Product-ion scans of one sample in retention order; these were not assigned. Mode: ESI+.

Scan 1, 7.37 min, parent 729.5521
85.104	103
87.047	76
89.063	613
113.136	92
117.094	111
131.073	62
133.089	999
177.116	512
183.215	158
221.143	130

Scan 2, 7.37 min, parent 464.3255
71.089	157
85.104	245
89.063	936
133.089	999
177.115	353
283.180	107
289.166	187
318.214	112
333.194	213
377.221	105

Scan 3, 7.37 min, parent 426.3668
85.031	781
144.105	135
233.074	67
251.087	103
274.186	67
277.102	111
367.293	76
406.269	123
406.770	60
426.367	999

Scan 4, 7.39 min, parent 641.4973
85.104	130
89.063	617
99.120	61
113.136	82
127.151	77
133.089	999
134.092	65
177.116	447
183.214	119
221.144	77

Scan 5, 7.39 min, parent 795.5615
133.089	6
795.562	999

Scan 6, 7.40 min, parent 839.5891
133.089	10
177.116	6
836.640	5
839.589	999

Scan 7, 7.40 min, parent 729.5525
85.104	94
89.063	529
113.135	70
117.094	93
127.151	94
131.073	79
133.089	999
177.116	457
183.215	130
221.143	116

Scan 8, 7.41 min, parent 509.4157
71.090	136
85.104	231
89.063	999
99.121	70
133.089	889
134.093	67
177.116	292
183.214	81
274.188	73
327.207	77

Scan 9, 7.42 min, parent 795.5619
133.088	5
795.562	999

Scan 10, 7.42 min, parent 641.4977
71.089	66
85.104	104
89.063	539
117.094	66
133.089	999
134.092	77
177.116	379
183.215	132
221.143	98
406.268	63

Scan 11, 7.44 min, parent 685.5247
85.104	162
89.063	693
113.135	69
117.094	81
127.151	75
133.089	999
134.092	81
177.116	479
183.215	149
221.144	75

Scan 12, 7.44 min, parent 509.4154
71.089	107
85.104	175
89.062	826
99.120	58
133.089	999
134.092	71
177.116	404
283.184	82
327.207	95
340.225	55

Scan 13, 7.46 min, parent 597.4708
85.104	170
89.063	777
117.094	78
127.151	85
133.089	999
134.092	85
177.116	432
183.215	135
221.143	87
384.255	102

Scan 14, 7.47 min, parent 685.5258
85.105	123
89.063	598
117.094	76
127.151	89
133.089	999
134.093	87
177.116	457
183.214	158
221.143	75
472.311	71

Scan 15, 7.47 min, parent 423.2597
134.987	92
152.998	389
162.983	308
180.994	999
181.997	43
199.005	163
237.057	49

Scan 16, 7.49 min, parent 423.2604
134.988	114
152.998	469
162.983	356
180.994	999
181.997	41
199.005	160
237.058	42

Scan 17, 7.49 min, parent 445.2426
179.072	50
259.040	41
315.104	51
333.115	35
389.179	73
443.345	999
445.243	160

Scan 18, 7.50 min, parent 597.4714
71.089	91
85.104	143
89.063	667
117.094	74
133.089	999
177.116	441
183.215	161
221.142	70
384.255	304
384.757	132

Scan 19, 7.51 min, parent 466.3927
85.105	218
89.063	999
133.089	844
152.999	170
162.983	187
177.116	281
180.993	773
199.005	223
252.172	415
283.180	135

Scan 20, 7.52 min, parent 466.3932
71.089	127
85.104	205
89.063	999
133.089	854
162.983	113
177.117	261
180.994	541
199.005	134
252.172	259
283.183	128

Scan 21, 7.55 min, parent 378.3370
71.088	183
85.104	340
89.063	999
99.121	86
133.089	680
145.103	71
151.100	156
177.116	75
195.126	449
196.131	97

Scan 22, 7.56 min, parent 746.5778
85.104	107
89.063	479
133.089	999
177.115	554
183.215	205
221.143	147
271.268	112
315.296	95
729.552	218
746.581	464

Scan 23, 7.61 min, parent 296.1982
161.068	355
163.032	360
181.043	180
183.082	278
205.096	336
207.057	592
233.076	361
251.085	617
277.101	348
296.199	999

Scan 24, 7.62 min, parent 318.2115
105.036	354
106.040	278
149.063	745
150.066	647
207.058	391
227.110	194
233.075	290
251.085	439
277.101	279
318.211	999

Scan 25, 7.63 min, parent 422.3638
85.104	76
89.062	424
133.089	324
134.987	107
152.998	421
162.983	321
177.115	91
180.992	999
199.004	164
239.153	119

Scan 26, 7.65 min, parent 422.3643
85.104	144
89.062	635
133.089	391
134.986	123
152.998	459
162.982	367
177.116	83
180.993	999
199.004	121
239.152	109

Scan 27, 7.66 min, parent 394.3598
85.105	190
89.063	999
107.073	149
133.088	718
134.091	97
151.099	202
177.116	153
183.217	73
195.126	589
377.339	94

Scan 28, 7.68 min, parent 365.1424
233.073	73
243.107	63
251.085	68
277.100	100
317.183	121
335.194	204
362.239	69
362.740	106
363.236	67
365.140	999

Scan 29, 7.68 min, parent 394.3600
71.086	191
85.104	152
89.062	999
90.066	68
95.088	71
133.089	721
151.100	373
177.116	124
195.125	756
377.328	102

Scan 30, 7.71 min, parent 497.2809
133.090	15
367.143	24
367.212	20
385.154	12
395.211	44
423.206	17
441.217	130
442.221	20
495.351	15
497.281	999

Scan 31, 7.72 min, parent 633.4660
261.114	26
262.120	15
335.195	24
409.132	23
410.136	21
630.251	119
631.249	42
631.307	19
631.446	31
633.466	999

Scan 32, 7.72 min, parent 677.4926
337.110	295
338.112	56
365.142	594
366.146	118
675.470	24
677.492	999

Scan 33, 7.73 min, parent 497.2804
89.063	22
133.087	24
367.143	21
395.213	43
423.205	22
441.216	165
441.328	18
442.217	24
495.359	36
497.281	999

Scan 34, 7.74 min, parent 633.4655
261.112	22
262.116	22
335.194	15
409.133	15
410.136	23
630.250	115
631.254	44
631.298	17
631.443	28
633.465	999

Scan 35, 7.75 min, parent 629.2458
89.062	34
133.088	84
177.115	37
261.114	255
262.114	29
409.133	260
410.135	57
507.207	102
508.210	35
629.247	999

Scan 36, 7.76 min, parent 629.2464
89.063	45
133.088	69
189.019	34
261.113	324
262.118	39
409.131	278
410.136	78
507.207	123
508.211	46
629.246	999

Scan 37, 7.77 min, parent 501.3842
105.036	6
149.064	10
441.322	18
498.281	31
498.365	8
499.295	12
499.382	124
501.384	999

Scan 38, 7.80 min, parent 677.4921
337.110	177
338.114	30
365.142	390
366.145	57
367.147	8
675.427	8
677.492	999

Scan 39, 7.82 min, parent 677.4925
337.110	225
338.114	30
365.142	425
366.144	73
675.474	10
677.492	999

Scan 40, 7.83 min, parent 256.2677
88.077	177
102.095	73
116.109	45
256.267	999

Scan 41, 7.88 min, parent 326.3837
81.072	12
184.209	19
186.224	218
187.227	30
326.383	999

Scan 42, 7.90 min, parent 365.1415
105.035	59
243.101	50
365.141	999

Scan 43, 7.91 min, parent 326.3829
184.207	23
186.225	246
187.227	21
277.100	16
326.383	999

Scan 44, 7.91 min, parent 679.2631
337.110	443
338.113	90
365.141	999
366.145	230
367.148	24
677.492	864

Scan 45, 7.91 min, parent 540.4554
89.062	505
117.095	215
133.089	999
177.115	191
327.207	227
389.252	158
523.432	133
537.303	134
537.342	205
538.356	303

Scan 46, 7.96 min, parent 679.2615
337.110	465
338.112	84
363.255	25
365.141	999
366.145	244
367.146	31
367.200	69
368.204	23
677.490	497

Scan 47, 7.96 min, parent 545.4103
117.092	20
337.108	31
367.200	12
389.259	14
447.302	23
494.013	9
505.339	13
543.340	20
543.387	11
545.410	999

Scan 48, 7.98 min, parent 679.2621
337.110	467
338.113	82
365.141	999
366.144	214
367.144	28
367.198	49
677.491	266

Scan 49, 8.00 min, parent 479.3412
120.084	157
123.081	266
133.087	82
149.135	68
167.069	171
207.103	999
208.105	180
423.205	115
424.211	64
477.233	149

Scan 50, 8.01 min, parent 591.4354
411.368	999
412.372	300
413.375	42
429.380	27
589.437	361

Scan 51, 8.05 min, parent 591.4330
411.368	999
412.372	274
413.375	42
429.382	37
589.438	623

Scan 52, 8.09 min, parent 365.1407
105.035	39
243.102	40
337.209	262
338.214	54
355.218	78
356.221	28
363.251	23
365.141	999

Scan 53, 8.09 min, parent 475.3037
147.119	34
251.050	730
252.054	100
307.113	999
308.117	177
363.177	874
364.181	210
419.241	83
472.340	72
473.339	31

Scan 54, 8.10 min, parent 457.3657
81.073	120
121.102	167
133.103	140
135.119	134
193.161	120
421.352	555
422.354	123
437.348	210
439.364	261
455.357	999

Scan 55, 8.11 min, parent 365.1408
105.033	49
163.078	26
243.104	58
319.197	36
337.209	213
355.216	23
363.227	26
365.141	999

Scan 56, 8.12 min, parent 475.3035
139.004	81
185.010	75
251.050	861
252.054	112
307.113	923
308.117	164
363.176	999
364.180	224
419.240	88
472.338	85

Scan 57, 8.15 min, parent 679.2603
215.128	24
337.109	440
338.112	110
365.141	999
366.144	254
367.145	40

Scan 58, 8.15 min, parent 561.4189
87.047	80
117.093	165
175.133	91
207.137	178
249.150	112
251.130	92
267.160	75
307.266	91
559.320	93
559.390	999

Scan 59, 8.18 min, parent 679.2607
215.130	26
337.109	461
338.113	91
365.140	999
366.144	248
367.146	34
677.434	21
677.487	23

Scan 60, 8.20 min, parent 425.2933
95.087	18
109.104	18
152.996	43
159.122	18
162.982	60
180.993	108
199.005	30
425.293	999

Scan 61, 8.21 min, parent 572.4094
117.094	194
175.136	100
313.210	103
337.112	163
365.139	142
389.260	136
563.382	159
569.409	999
570.338	115
570.415	506

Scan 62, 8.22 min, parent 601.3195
179.070	128
259.037	151
315.101	361
316.104	52
471.181	102
499.249	112
501.266	42
527.246	150
545.256	148
601.320	999

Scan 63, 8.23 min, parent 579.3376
162.981	83
180.992	480
219.008	93
235.003	340
237.056	86
244.988	184
262.999	999
264.001	93
319.062	144
449.199	87

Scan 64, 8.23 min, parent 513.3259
107.087	41
363.175	43
397.273	71
510.297	102
511.365	370
513.325	999

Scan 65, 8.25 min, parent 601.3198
179.070	134
259.038	143
315.101	385
316.104	50
471.182	96
499.250	107
501.265	44
527.246	156
545.257	160
601.320	999

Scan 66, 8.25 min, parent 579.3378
162.981	75
180.992	468
199.003	91
219.008	84
235.003	354
237.055	93
244.987	191
262.998	999
264.002	94
319.062	144

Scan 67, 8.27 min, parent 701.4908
124.090	23
133.089	20
184.076	58
262.997	26
365.142	30
547.329	18
698.447	23
698.516	22
699.478	71
701.490	999

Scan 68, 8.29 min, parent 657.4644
89.062	13
125.003	29
133.089	20
601.323	34
653.915	15
654.416	26
654.486	11
655.371	13
655.446	81
657.464	999

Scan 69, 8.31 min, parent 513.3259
89.062	30
231.063	39
309.285	67
510.299	31
511.362	169
513.326	999

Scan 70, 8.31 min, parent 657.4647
133.084	15
215.129	27
337.117	14
464.283	14
601.317	31
643.463	24
654.451	32
655.359	17
655.449	87
657.464	999

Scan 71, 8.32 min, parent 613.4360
89.060	10
125.001	16
133.088	9
169.028	10
319.117	11
459.276	13
599.437	9
610.404	12
611.418	71
613.437	999

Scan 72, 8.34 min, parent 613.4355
89.061	13
117.094	14
133.086	17
269.140	15
315.102	14
610.347	15
610.415	17
611.348	16
611.423	83
613.437	999

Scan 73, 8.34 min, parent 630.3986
177.117	39
323.089	44
357.267	45
367.118	77
401.292	43
411.143	41
445.320	110
489.353	68
627.430	40
630.394	999

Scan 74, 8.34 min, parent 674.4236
169.026	63
283.271	75
284.270	73
337.108	259
365.140	719
455.170	52
533.370	56
671.476	119
672.480	77
674.420	999

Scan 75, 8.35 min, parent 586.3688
125.001	68
323.090	122
357.268	73
367.118	110
379.217	75
401.291	81
445.322	109
489.347	62
583.410	156
586.365	999

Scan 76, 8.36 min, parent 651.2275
215.130	68
283.266	27
337.109	999
338.112	214
339.112	30

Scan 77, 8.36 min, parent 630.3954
133.089	65
284.268	56
323.092	62
367.115	93
401.294	54
411.145	82
445.325	66
489.345	61
627.449	141
630.394	999

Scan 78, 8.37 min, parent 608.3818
125.001	78
169.028	75
215.129	206
283.268	132
323.090	85
367.115	72
401.293	84
445.317	107
489.346	75
608.380	999

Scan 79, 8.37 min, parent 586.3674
209.059	91
265.123	89
323.093	125
357.267	62
367.119	128
401.291	130
445.316	132
489.342	70
583.419	58
586.367	999

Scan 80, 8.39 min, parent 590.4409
87.047	60
108.087	80
115.077	60
117.093	154
215.131	91
233.176	60
586.867	110
587.421	999
587.874	60
588.423	474

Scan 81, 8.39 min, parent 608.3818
117.092	72
125.001	79
215.129	192
283.267	79
323.090	74
367.117	135
445.319	112
489.340	76
533.370	74
608.379	999

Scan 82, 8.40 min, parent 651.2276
215.130	27
337.109	999
338.112	190
533.375	20
647.475	23
648.481	67

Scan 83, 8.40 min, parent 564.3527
165.092	88
207.137	163
215.128	98
251.128	76
283.266	183
323.088	123
367.117	94
401.291	125
445.314	86
564.352	999

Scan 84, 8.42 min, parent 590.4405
87.046	153
117.092	291
157.123	130
175.136	115
215.129	111
586.865	205
587.371	581
587.420	999
587.871	116
588.424	408

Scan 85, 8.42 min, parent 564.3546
165.090	185
207.102	120
207.138	507
215.131	132
251.127	216
323.090	140
401.290	122
411.141	96
445.319	105
564.353	999

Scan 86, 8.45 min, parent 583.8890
125.002	521
283.265	588
323.092	560
367.118	722
411.142	743
445.318	999
455.172	589
489.344	813
533.373	800
577.399	665

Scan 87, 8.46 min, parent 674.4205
125.003	80
169.030	67
309.280	114
337.108	369
365.141	879
621.433	81
641.392	74
671.475	334
672.471	169
674.419	999

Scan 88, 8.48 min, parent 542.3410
125.001	116
323.092	116
367.117	111
401.291	177
411.143	129
445.319	157
499.195	126
539.367	166
540.365	132
542.339	999

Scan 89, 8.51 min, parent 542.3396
323.089	101
367.120	111
401.290	101
411.144	134
445.318	168
489.341	121
499.195	99
533.375	128
539.361	87
542.337	999

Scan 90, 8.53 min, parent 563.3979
124.051	53
165.090	209
207.101	224
207.137	999
208.141	117
249.148	131
251.128	249
267.159	162
309.283	233
563.396	55

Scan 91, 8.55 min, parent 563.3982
124.050	63
165.090	209
207.102	222
207.138	999
208.141	121
249.148	135
251.127	257
267.158	147
309.282	262
310.287	71

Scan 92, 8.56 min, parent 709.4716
184.075	76
323.090	111
365.140	504
366.141	94
401.293	161
445.319	51
707.423	107
707.494	66
707.921	74
709.471	999

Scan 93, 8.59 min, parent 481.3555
155.013	49
479.350	44
481.356	999

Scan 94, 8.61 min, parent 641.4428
117.092	31
157.108	15
175.135	18
303.144	21
389.258	28
621.426	16
637.900	17
638.398	21
639.445	36
641.443	999

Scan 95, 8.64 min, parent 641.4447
117.093	26
175.132	14
303.145	15
371.246	13
389.255	14
505.337	20
637.915	15
638.403	16
639.456	24
641.444	999

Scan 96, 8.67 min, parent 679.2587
337.108	495
338.109	99
365.140	999
366.143	239
367.147	26
677.460	31

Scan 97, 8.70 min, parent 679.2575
337.108	489
338.109	85
365.140	999
366.143	217
367.144	21
677.454	25

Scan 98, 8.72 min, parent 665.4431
279.064	51
295.229	47
313.235	81
323.090	46
357.265	150
401.293	61
437.230	42
663.400	69
663.467	79
665.443	999

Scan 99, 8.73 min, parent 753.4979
184.076	69
279.062	29
323.088	69
339.260	29
357.264	62
367.119	31
401.292	88
445.322	43
751.528	34
753.499	999

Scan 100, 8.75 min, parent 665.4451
279.064	106
313.238	51
323.086	47
357.265	160
358.270	64
393.207	51
437.235	60
663.391	41
663.466	107
665.443	999

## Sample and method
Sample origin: Homo sapiens
Acquired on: maXis
Preparation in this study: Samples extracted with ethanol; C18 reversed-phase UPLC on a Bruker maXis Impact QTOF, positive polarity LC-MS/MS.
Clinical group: healthy late preterm infant
Material: feces
Method: C18 RP-UPLC maXis Impact positive mode
MassIVE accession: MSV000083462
